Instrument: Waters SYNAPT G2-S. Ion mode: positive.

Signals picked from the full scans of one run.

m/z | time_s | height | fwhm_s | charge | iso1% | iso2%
311.074 | 104 | 8.1e3 | 12 | - | - | -
165.066 | 104 | 7.7e3 | 15 | - | - | -
290.135 | 104 | 6.9e3 | 29 | - | - | -
206.081 | 104 | 5.1e3 | 29 | - | - | -
139.003 | 104 | 4.7e3 | 20 | - | - | -
181.049 | 104 | 4.5e3 | 32 | - | - | -
226.119 | 104 | 4.4e3 | 15 | - | - | -
201.074 | 104 | 3.9e3 | 25 | - | - | -
222.076 | 104 | 3.3e3 | 40 | - | - | -
210.076 | 104 | 3.0e3 | 32 | - | - | -
272.125 | 104 | 2.9e3 | 15 | - | - | -
149.023 | 104 | 2.6e3 | 12 | - | - | -
290.160 | 108 | 1.8e5 | 17 | 1 | 13 | -
120.081 | 108 | 1.6e5 | 17 | 1 | 8 | -
154.050 | 108 | 1.2e5 | 20 | - | - | -
256.118 | 108 | 9.3e4 | 12 | - | - | -
166.087 | 108 | 2.5e4 | 17 | - | - | -
182.079 | 108 | 2.0e4 | 20 | - | - | -
288.123 | 108 | 1.2e4 | 25 | - | - | -
169.098 | 108 | 1.2e4 | 17 | - | - | -
164.107 | 108 | 9.2e3 | 13 | - | - | -
221.092 | 108 | 8.6e3 | 17 | - | - | -
175.087 | 108 | 6.2e3 | 17 | - | - | -
197.044 | 108 | 5.9e3 | 12 | - | - | -
127.039 | 108 | 5.4e3 | 17 | - | - | -
213.075 | 108 | 5.2e3 | 20 | - | - | -
138.092 | 108 | 4.8e3 | 24 | - | - | -
325.053 | 108 | 4.7e3 | 17 | - | - | -
182.118 | 108 | 3.7e3 | 29 | - | - | -
273.059 | 108 | 3.3e3 | 24 | - | - | -
140.071 | 108 | 3.2e3 | 32 | - | - | -
137.071 | 108 | 3.0e3 | 12 | - | - | -
375.223 | 108 | 3.0e3 | 12 | - | - | -
209.092 | 108 | 2.9e3 | 29 | - | - | -
160.076 | 108 | 2.2e3 | 37 | - | - | -
108.045 | 108 | 2.1e3 | 20 | - | - | -
131.050 | 108 | 2.0e3 | 20 | - | - | -
125.072 | 108 | 2.0e3 | 36 | - | - | -
191.082 | 108 | 1.9e3 | 32 | - | - | -
302.160 | 112 | 2.6e5 | 13 | - | - | -
